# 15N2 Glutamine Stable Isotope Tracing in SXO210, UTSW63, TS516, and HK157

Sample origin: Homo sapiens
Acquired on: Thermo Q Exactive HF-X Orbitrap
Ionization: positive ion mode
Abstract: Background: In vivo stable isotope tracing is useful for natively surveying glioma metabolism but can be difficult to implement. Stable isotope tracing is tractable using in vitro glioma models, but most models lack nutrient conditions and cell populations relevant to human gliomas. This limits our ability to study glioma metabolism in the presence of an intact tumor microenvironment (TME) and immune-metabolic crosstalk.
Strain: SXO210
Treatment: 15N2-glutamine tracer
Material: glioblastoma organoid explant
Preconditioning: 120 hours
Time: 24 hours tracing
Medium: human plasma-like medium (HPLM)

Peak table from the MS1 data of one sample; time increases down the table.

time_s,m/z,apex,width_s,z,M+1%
238,330.315,1.2e5,19,-,-
238,498.399,1.1e5,16,-,-
238,304.314,9.2e4,15,-,-
239,245.138,2.6e5,16,-,-
239,72.044,1.1e5,20,-,-
239,372.100,7.4e4,6,-,-
239,400.244,5.0e4,12,-,-
240,245.113,1.3e5,17,-,-
240,228.232,1.0e5,32,-,-
240,228.123,8.9e4,20,-,-
240,403.180,7.3e4,23,-,-
240,271.166,4.8e4,10,-,-
242,169.086,2.1e5,13,-,-
242,227.061,9.1e4,10,-,-
242,178.986,8.9e4,21,-,-
242,121.065,7.2e4,12,-,-
242,485.387,5.2e4,7,-,-
242,189.113,4.8e4,12,-,-
243,210.135,3.5e5,13,-,-
243,204.123,2.2e5,10,-,-
243,225.052,8.9e4,14,-,-
243,72.081,7.7e4,29,-,-
243,590.425,7.5e4,24,-,-
243,704.515,7.3e4,6,-,-
243,602.446,7.2e4,15,-,-
243,828.514,6.2e4,13,-,-
245,260.185,1.5e6,12,-,-
245,362.305,1.1e6,16,1,20
245,95.085,2.4e5,30,-,-
245,123.080,2.2e5,13,-,-
245,546.254,1.7e5,14,-,-
245,209.078,1.3e5,12,-,-
245,187.096,1.3e5,14,-,-
245,226.144,9.8e4,16,-,-
245,97.065,9.4e4,16,-,-
245,308.279,8.4e4,9,-,-
245,168.113,7.2e4,16,-,-
245,145.133,7.0e4,17,-,-
245,526.430,6.6e4,26,-,-
245,123.117,5.4e4,17,-,-
245,422.184,4.9e4,10,-,-
246,152.070,4.4e5,10,-,-
246,151.075,1.4e5,12,-,-
246,355.070,1.0e5,9,-,-
246,252.109,8.3e4,8,-,-
246,316.175,7.4e4,8,-,-
246,189.087,6.8e4,10,-,-
246,134.081,6.7e4,9,-,-
246,449.206,6.5e4,8,-,-
246,410.347,5.1e4,7,-,-
247,190.107,7.3e5,9,-,-
247,194.119,1.6e5,10,-,-
247,118.065,8.4e4,8,-,-
247,214.180,8.1e4,27,-,-
247,651.533,8.1e4,17,-,-
247,291.253,6.5e4,17,-,-
248,132.102,7.8e5,27,-,-
248,261.188,1.7e5,13,-,-
248,244.191,1.3e5,27,-,-
248,330.227,1.1e5,8,-,-
248,156.138,9.0e4,14,-,-
248,110.060,6.9e4,16,-,-
248,570.456,6.3e4,9,-,-
248,134.071,4.9e4,19,-,-
249,258.169,3.1e5,19,-,-
249,100.112,2.0e5,24,-,-
249,209.013,1.2e5,38,-,-
250,518.222,5.3e5,9,1,28
250,91.054,3.9e5,23,-,-
250,150.109,1.3e5,8,-,-
250,174.112,1.2e5,12,-,-
250,150.078,8.8e4,44,-,-
250,194.081,8.0e4,15,-,-
250,746.604,5.9e4,21,-,-
252,184.133,1.4e5,12,-,-
252,202.144,1.3e5,14,-,-
252,152.117,6.6e4,10,-,-
252,347.335,5.6e4,12,-,-
252,75.100,5.2e4,16,-,-
252,223.081,5.0e4,9,-,-
252,274.164,4.5e4,10,-,-
252,192.138,4.4e4,23,-,-
253,230.247,2.7e5,26,1,13
253,155.154,1.6e5,10,-,-
253,319.136,8.6e4,8,-,-
253,200.164,6.1e4,49,-,-
253,335.109,6.0e4,12,-,-
253,790.621,5.8e4,9,-,-
253,388.253,5.7e4,26,-,-
253,101.107,4.4e4,16,-,-
254,104.107,3.7e5,7,-,-
254,297.154,2.9e5,9,-,-
254,200.237,2.2e5,22,-,-
254,87.100,1.8e5,7,-,-
254,104.992,1.5e5,7,-,-
254,239.139,6.5e4,45,-,-
254,213.113,6.1e4,14,-,-
255,314.180,6.9e5,10,-,-
255,450.269,5.8e5,10,1,22
255,176.037,1.2e5,10,-,-
255,194.119,1.0e5,6,-,-
255,433.242,8.6e4,8,-,-
255,204.087,8.0e4,12,-,-
255,144.102,7.2e4,20,-,-
255,159.113,5.1e4,21,-,-
255,348.289,4.7e4,9,-,-
255,424.363,4.5e4,12,-,-
255,214.099,4.4e4,6,-,-
256,99.055,6.6e5,129,-,-
256,455.224,4.6e5,9,1,23
256,415.231,4.3e5,12,1,25
256,471.198,3.1e5,7,1,20
256,206.102,1.0e5,12,-,-
256,146.081,7.9e4,21,-,-
257,397.221,1.6e5,12,-,-
257,131.081,1.2e5,43,-,-
257,112.062,1.2e5,12,-,-
257,284.609,1.1e5,6,-,-
257,97.065,5.7e4,17,-,-
259,251.160,7.2e4,13,-,-
259,176.128,5.0e4,12,-,-
260,334.273,7.2e5,14,1,28
260,203.139,1.8e5,12,-,-
260,241.203,1.7e5,15,2,43
260,249.144,9.6e4,9,-,-
260,212.089,6.4e4,13,-,-
260,246.997,5.0e4,16,-,-
261,204.123,3.7e5,10,-,-
261,98.060,8.5e4,19,-,-
261,326.279,6.3e4,21,-,-
261,115.095,6.1e4,14,-,-
262,143.081,7.5e4,43,-,-
262,192.069,6.5e4,6,-,-
262,704.514,5.2e4,14,-,-
262,102.055,4.9e4,14,-,-
263,246.170,1.6e6,9,1,7
263,511.322,2.3e5,15,1,27
263,205.118,9.8e4,26,-,-
263,808.584,8.6e4,16,-,-
263,118.084,6.3e4,13,-,-
263,584.206,5.8e4,13,-,-
263,670.326,5.8e4,10,-,-
263,339.288,4.9e4,7,-,-
263,266.172,4.9e4,10,-,-
263,293.170,4.8e4,8,-,-
264,141.113,1.1e5,9,-,-
264,212.101,1.0e5,17,-,-
264,118.065,9.0e4,28,-,-
264,335.279,8.3e4,9,-,-
264,118.089,6.4e4,6,-,-
266,152.070,6.4e5,9,1,7
266,653.349,1.4e5,16,1,53
266,132.065,1.1e5,10,-,-
266,82.053,1.0e5,57,-,-
266,212.102,8.0e4,7,-,-
266,157.170,7.0e4,17,-,-
266,242.175,5.3e4,29,-,-
266,166.107,5.3e4,17,-,-
266,150.079,5.1e4,9,-,-
266,812.612,5.1e4,10,-,-
267,132.102,4.8e5,20,1,9
267,157.097,5.0e4,7,-,-
268,134.146,2.6e5,9,-,-
268,648.394,2.2e5,14,1,44
268,355.069,1.4e5,16,-,-
268,332.170,8.1e4,9,-,-
268,231.123,7.5e4,16,-,-
268,339.178,5.6e4,10,-,-
268,297.160,5.4e4,19,-,-
269,669.323,1.2e5,16,-,-
269,178.124,1.1e5,8,-,-
269,245.158,1.0e5,7,-,-
269,284.222,7.7e4,44,-,-
269,235.913,5.4e4,41,-,-
270,171.149,1.4e6,9,-,-
270,383.205,1.1e5,9,-,-
270,89.079,9.5e4,13,-,-
270,213.112,8.7e4,19,-,-
270,271.115,8.0e4,7,-,-
270,94.065,5.8e4,27,-,-
270,303.199,4.7e4,8,-,-
270,465.144,4.4e4,24,-,-
271,436.253,2.9e5,10,-,-
271,401.216,2.1e5,9,-,-
271,457.182,1.3e5,8,-,-
271,154.044,7.9e4,29,-,-
271,382.044,7.4e4,21,-,-
271,733.556,5.7e4,16,-,-
271,106.065,5.3e4,16,-,-
271,321.263,4.5e4,26,-,-
273,244.154,6.9e5,10,-,-
273,297.141,6.0e5,9,1,15
273,182.117,3.1e5,9,-,-
273,441.208,2.1e5,9,-,-
273,377.145,1.6e5,10,-,-
273,166.086,1.2e5,12,-,-
273,88.022,9.5e4,10,-,-
273,272.150,5.6e4,41,-,-
273,338.883,4.7e4,16,-,-
273,126.055,4.5e4,7,-,-
